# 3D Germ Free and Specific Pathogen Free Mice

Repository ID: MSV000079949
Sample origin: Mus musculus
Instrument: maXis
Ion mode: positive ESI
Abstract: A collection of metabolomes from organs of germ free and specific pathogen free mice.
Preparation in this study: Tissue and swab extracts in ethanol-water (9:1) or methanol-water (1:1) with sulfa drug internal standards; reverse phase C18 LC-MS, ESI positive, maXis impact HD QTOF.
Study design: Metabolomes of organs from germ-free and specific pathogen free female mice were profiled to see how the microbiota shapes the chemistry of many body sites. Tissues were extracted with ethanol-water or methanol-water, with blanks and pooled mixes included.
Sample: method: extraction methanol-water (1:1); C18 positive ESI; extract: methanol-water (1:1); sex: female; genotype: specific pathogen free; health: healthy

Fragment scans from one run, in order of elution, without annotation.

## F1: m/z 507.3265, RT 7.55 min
**major (> 20 %)** 507.3272
**minor (≤ 20 %)** 86.0491, 121.1002, 123.0196, 140.0749, 152.1777, 166.9221, 184.0755, 187.1492, 200.0965, 229.0351, 243.1225, 245.9294, 287.1491, 292.2925, 300.1606, 320.2468, 336.3164, 338.3129, 367.3282, 368.3195, 371.1608, 379.2542, 409.0847, 411.0410, 461.1663, 494.7587, 503.1507

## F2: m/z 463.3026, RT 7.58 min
**major (> 20 %)** 463.3020
**minor (≤ 20 %)** 81.0748, 111.0901, 119.0896, 122.1172, 123.1209, 127.0423, 136.0715, 136.9355, 137.0588, 140.0748, 152.0820, 155.0180, 159.1008, 164.9332, 173.0980, 196.0355, 245.2315, 250.1115, 282.2621, 292.2995, 295.1295, 312.3411, 331.1664, 337.1578, 378.1709, 391.2905, 391.3259

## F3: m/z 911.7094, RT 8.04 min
**major (> 20 %)** 467.3498, 468.3515
**minor (≤ 20 %)** 148.0646, 264.1581, 284.0054, 302.9294, 337.2723, 376.7969, 407.3344, 420.8239, 447.8101, 463.3211, 467.2401, 469.3573, 469.4341, 470.3734, 472.2723, 475.2924, 476.3634, 480.9908, 481.3694, 485.3615, 501.3785, 538.3381, 548.3558, 562.2255, 688.4385, 849.5181

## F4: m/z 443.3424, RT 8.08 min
**major (> 20 %)** 68.9469, 80.0153, 85.0509, 85.0711, 95.0902, 96.0969, 105.0753, 107.0921, 109.1060, 113.0006, 120.0265, 122.1218, 123.1233, 126.9528, 133.1032, 137.0619, 147.1211, 163.1537, 169.0451, 173.1467, 178.1629, 189.1672, 219.0654, 234.1992, 245.0793, 314.2811, 329.2488, 425.3437

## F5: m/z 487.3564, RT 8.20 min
**major (> 20 %)** 487.3604
**minor (≤ 20 %)** 95.0921, 98.1005, 107.0939, 130.0669, 158.9281, 159.1186, 161.1283, 164.9197, 211.0033, 230.0864, 271.1758, 273.1796, 289.0759, 291.1141, 301.1880, 328.2073, 347.2118, 365.0248, 376.1794, 377.2134, 394.0760, 405.2385, 414.1666, 425.3211, 476.3370, 485.3450, 485.3705

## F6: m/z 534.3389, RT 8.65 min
**major (> 20 %)** 422.2162, 534.3406
**minor (≤ 20 %)** 142.9527, 147.1203, 180.0713, 187.1548, 216.1479, 222.1160, 238.9688, 280.1525, 293.2071, 302.1547, 307.1050, 307.1927, 308.1061, 346.1348, 349.2074, 351.2013, 363.1713, 385.1421, 423.2216, 423.2352, 441.2229, 475.2883, 478.2691, 497.2733, 509.2845, 522.2554

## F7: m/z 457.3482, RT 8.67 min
**major (> 20 %)** 457.3484
**minor (≤ 20 %)** 109.1069, 117.0596, 120.0920, 121.1027, 123.1212, 137.0963, 148.0912, 161.1361, 165.0956, 170.0858, 187.0707, 189.0989, 189.1618, 192.9948, 209.1049, 249.1040, 256.2671, 268.1795, 280.0763, 327.0814, 330.2202, 339.2795, 359.0757, 403.3186, 411.1667, 415.2581, 441.3388

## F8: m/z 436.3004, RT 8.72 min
**major (> 20 %)** 113.0044, 169.0285, 324.1802, 436.3030
**minor (≤ 20 %)** 91.0425, 91.0596, 95.0889, 97.1088, 107.0589, 109.1005, 111.9004, 112.9858, 114.0107, 125.8489, 135.1181, 137.0008, 137.1032, 138.0684, 169.0632, 171.0357, 172.2206, 179.0990, 212.0531, 215.0096, 240.0763, 296.1865, 403.3319, 417.2305

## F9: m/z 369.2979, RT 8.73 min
**major (> 20 %)** 369.2971
**minor (≤ 20 %)** 79.0653, 91.0559, 93.0776, 95.0918, 105.0718, 107.0892, 116.0660, 132.0719, 135.1229, 137.1406, 163.1457, 179.1630, 183.1897, 192.1838, 202.2209, 203.1802, 209.2199, 219.1775, 227.1023, 229.0746, 260.1320, 267.2688, 304.7729, 324.3278, 325.2039, 335.3003, 367.2884

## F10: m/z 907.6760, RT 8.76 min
**major (> 20 %)** 465.3318, 466.3319
**minor (≤ 20 %)** 229.1554, 261.2580, 313.2773, 329.1367, 351.2233, 353.2341, 359.1804, 422.2067, 431.6739, 436.3119, 443.8555, 448.8867, 464.1764, 465.5050, 469.3400, 479.3130, 484.3450, 505.0296, 535.2238, 537.2861, 605.8998, 630.1877, 652.2695, 690.2169, 737.3384, 905.6107

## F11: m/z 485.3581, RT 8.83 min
**major (> 20 %)** 147.1218, 215.1827, 485.3577
**minor (≤ 20 %)** 68.0094, 102.0633, 105.0753, 121.1060, 153.0568, 155.1097, 159.1235, 163.1480, 169.0269, 172.0093, 173.1373, 175.1440, 179.1441, 179.1760, 189.1642, 193.1694, 201.1929, 202.1725, 203.1811, 208.0252, 245.1912, 335.2342, 391.3324, 423.2694, 424.3579

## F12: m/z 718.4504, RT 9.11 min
**major (> 20 %)** 718.4474
**minor (≤ 20 %)** 141.1118, 142.0034, 175.1202, 184.0743, 184.8854, 193.0137, 261.1360, 290.1783, 306.1514, 306.2766, 325.0741, 367.1339, 377.2659, 377.3037, 379.2463, 421.2472, 429.1910, 433.3107, 544.0155, 546.3069, 577.5179, 656.4331, 658.4239, 659.4332, 662.3688, 715.4550, 716.4525

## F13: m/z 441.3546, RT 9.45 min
**major (> 20 %)** 441.3541
**minor (≤ 20 %)** 95.0921, 103.9171, 121.1062, 131.0889, 136.1227, 140.0702, 147.1153, 162.0176, 189.0904, 190.1250, 195.0211, 199.0670, 207.1345, 209.0787, 221.1562, 235.1339, 241.0843, 275.1080, 303.1469, 310.3009, 328.1926, 341.1928, 376.3642, 398.1109, 403.3636, 404.2144, 439.2691

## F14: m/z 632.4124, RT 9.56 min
**major (> 20 %)** 572.3845, 632.4133
**minor (≤ 20 %)** 87.0476, 117.0981, 180.0977, 186.0739, 197.1086, 209.0800, 217.0516, 244.1339, 251.0934, 272.1322, 290.1412, 293.1638, 306.1271, 308.1523, 364.2083, 381.2194, 461.2657, 493.4066, 516.3463, 520.3069, 520.3594, 561.3527, 572.1327, 573.2078, 573.3883, 579.1578

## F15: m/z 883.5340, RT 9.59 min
**major (> 20 %)** 883.5315
**minor (≤ 20 %)** 107.9719, 143.1070, 156.0195, 183.0763, 246.1413, 263.0861, 285.1114, 298.2350, 356.3567, 358.1376, 361.3121, 394.2927, 416.1851, 423.1629, 471.2361, 471.2956, 472.2333, 475.2871, 495.2938, 528.3037, 549.3420, 582.2678, 586.4116, 661.4755, 676.3486, 678.3145, 879.4927

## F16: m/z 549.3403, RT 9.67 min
**major (> 20 %)** 92.0639, 137.0602, 161.0955, 165.0589, 183.0695, 184.0779, 185.0810, 333.2066, 376.1829, 377.1934, 385.2357, 435.2550, 437.2121, 489.3225, 490.3272, 546.3802, 547.2526, 547.3914, 549.3417
**minor (≤ 20 %)** 122.1020, 139.0769, 149.0990, 177.1306, 199.1064, 206.0917, 230.0261, 235.1920, 365.3211

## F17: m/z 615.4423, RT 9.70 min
**major (> 20 %)** 615.4464
**minor (≤ 20 %)** 95.0921, 125.1029, 133.0970, 177.0934, 181.1316, 200.1285, 214.1184, 222.1238, 227.2016, 235.0932, 237.0580, 242.8511, 311.1559, 312.3035, 313.3020, 325.1423, 333.2825, 359.0750, 360.1078, 363.2758, 375.1812, 386.7780, 391.2868, 397.3973, 569.4482, 610.8470, 612.3906

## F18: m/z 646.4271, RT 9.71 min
**major (> 20 %)** 586.4077, 646.4271
**minor (≤ 20 %)** 125.0918, 158.9706, 207.1373, 208.1542, 216.1070, 217.1571, 223.1003, 234.1516, 235.1472, 262.1445, 264.1544, 278.1381, 280.1558, 287.0581, 307.2237, 323.1025, 363.8291, 391.2093, 404.1744, 406.3352, 416.2238, 423.1752, 535.3051, 587.4137, 589.3804, 644.4142

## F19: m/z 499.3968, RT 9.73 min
**major (> 20 %)** 499.3939
**minor (≤ 20 %)** 87.0495, 109.0693, 119.0528, 123.0879, 140.0725, 159.1310, 175.0940, 195.1183, 233.0809, 238.1021, 268.2017, 273.2647, 283.1111, 293.2101, 295.1501, 297.2746, 307.2516, 363.2707, 366.4386, 380.1064, 381.3553, 387.2668, 439.3399, 457.3324, 467.1748, 497.2540, 497.3773

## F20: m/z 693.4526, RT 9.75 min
**major (> 20 %)** 505.3508, 691.4553, 693.4556
**minor (≤ 20 %)** 111.1236, 149.1401, 155.1467, 171.1031, 206.1400, 211.0974, 220.1433, 222.1001, 227.1257, 239.0392, 253.1386, 255.0715, 315.9250, 336.3195, 337.0562, 357.2690, 360.2623, 363.2529, 409.2654, 437.2141, 443.3696, 458.1573, 506.3736, 515.1441, 691.5582

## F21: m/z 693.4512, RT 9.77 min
**major (> 20 %)** 355.2653, 693.4482
**minor (≤ 20 %)** 109.8906, 163.1528, 169.0886, 205.1165, 248.1252, 249.1094, 257.3142, 263.0470, 282.0748, 286.1457, 314.2592, 346.2041, 391.3726, 413.2639, 423.2645, 431.3098, 446.3500, 455.3528, 481.2899, 481.3946, 483.3593, 487.4014, 505.3504, 507.3588, 646.4532, 689.4111

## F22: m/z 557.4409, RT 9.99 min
**major (> 20 %)** 386.2295, 443.2961, 555.4108, 557.4329
**minor (≤ 20 %)** 109.1482, 123.0835, 133.0989, 147.0477, 163.0794, 166.1022, 169.0216, 190.1258, 202.1186, 211.0578, 211.1301, 240.1992, 254.1470, 273.1365, 274.1230, 277.1360, 334.1372, 357.1563, 374.2229, 446.2609, 470.2259, 498.3605, 500.3974, 511.3613

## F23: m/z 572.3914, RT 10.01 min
**major (> 20 %)** 248.1282, 266.1404, 400.2482, 460.2672, 572.3905
**minor (≤ 20 %)** 125.1139, 150.0665, 165.0602, 175.1096, 177.0884, 195.1062, 202.1282, 221.1383, 225.0741, 249.1388, 267.1470, 323.2559, 333.1916, 348.1449, 401.2397, 420.8351, 461.2874, 462.2919, 512.3644, 512.4495, 513.3823, 569.3051, 569.3440

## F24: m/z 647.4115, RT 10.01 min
**major (> 20 %)** 235.1356, 331.2007, 587.3959, 645.4586, 647.4119
**minor (≤ 20 %)** 135.0879, 156.0741, 159.1184, 173.1006, 218.1511, 234.0954, 263.1305, 264.2641, 272.2206, 275.2759, 279.1282, 281.1389, 362.2003, 375.3272, 387.2744, 413.2643, 493.3268, 520.4770, 588.3954, 599.3362, 599.4384, 645.4224, 645.5294

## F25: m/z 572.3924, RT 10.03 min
**major (> 20 %)** 177.0959, 202.1179, 247.1082, 248.1304, 266.1388, 331.2433, 400.2502, 460.2628, 461.2978, 512.3690, 513.3722, 570.4203, 572.3925
**minor (≤ 20 %)** 147.1202, 166.1014, 175.1166, 221.1415, 237.1406, 249.1333, 255.1248, 257.1204, 284.1592, 287.1998, 457.2392, 457.3304, 462.2991, 514.3825, 521.4305

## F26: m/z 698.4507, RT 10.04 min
**major (> 20 %)** 87.0510, 200.1211, 229.1436, 360.3227, 698.4471
**minor (≤ 20 %)** 88.0539, 145.0873, 203.1312, 226.9583, 233.1721, 258.1669, 288.1911, 307.1996, 319.2137, 351.2422, 360.2175, 361.3373, 383.2679, 385.2747, 390.3911, 422.7300, 425.2226, 529.3357, 531.3041, 536.3608, 566.3708, 657.4536, 669.4396

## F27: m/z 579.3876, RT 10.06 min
**major (> 20 %)** 467.2564, 579.3862
**minor (≤ 20 %)** 87.0515, 110.0745, 151.1572, 159.1213, 163.0518, 163.1457, 184.8939, 218.0107, 225.0758, 229.1438, 244.9893, 253.1328, 254.2842, 271.1041, 272.0245, 281.1662, 338.3538, 384.2457, 394.2303, 413.2936, 433.3638, 441.3262, 560.3982, 569.5502, 577.3732, 577.4613

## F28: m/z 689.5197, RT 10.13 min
**major (> 20 %)** 689.5162
**minor (≤ 20 %)** 80.9604, 108.0463, 141.0223, 165.0553, 177.1147, 211.0638, 221.1474, 256.1569, 268.1335, 297.8097, 352.2188, 353.1708, 355.2771, 359.7271, 386.8329, 394.2614, 413.1921, 428.3271, 437.9704, 450.2719, 498.3438, 520.3103, 602.4653, 632.4485, 633.4591, 686.4322, 687.5449

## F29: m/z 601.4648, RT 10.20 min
**major (> 20 %)** 601.4633
**minor (≤ 20 %)** 90.9798, 163.1147, 191.1841, 241.0777, 277.1687, 283.1067, 295.2034, 311.1519, 315.2290, 318.0907, 331.1408, 343.1264, 353.3157, 385.2269, 388.1194, 389.2716, 399.2375, 421.2492, 427.3147, 429.2770, 434.9587, 464.4969, 488.2972, 515.3105, 552.3083, 553.3319, 599.5380

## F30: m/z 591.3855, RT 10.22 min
**major (> 20 %)** 137.0634, 211.0623, 229.0709, 479.2565, 531.3643, 591.3846
**minor (≤ 20 %)** 147.0452, 149.0624, 149.1424, 153.1280, 165.0167, 165.0933, 175.1438, 193.0530, 193.1738, 195.0542, 213.0782, 225.1080, 284.1151, 285.1362, 287.1353, 313.0906, 367.1768, 447.3924, 460.3252, 487.4149, 522.3060, 589.3936
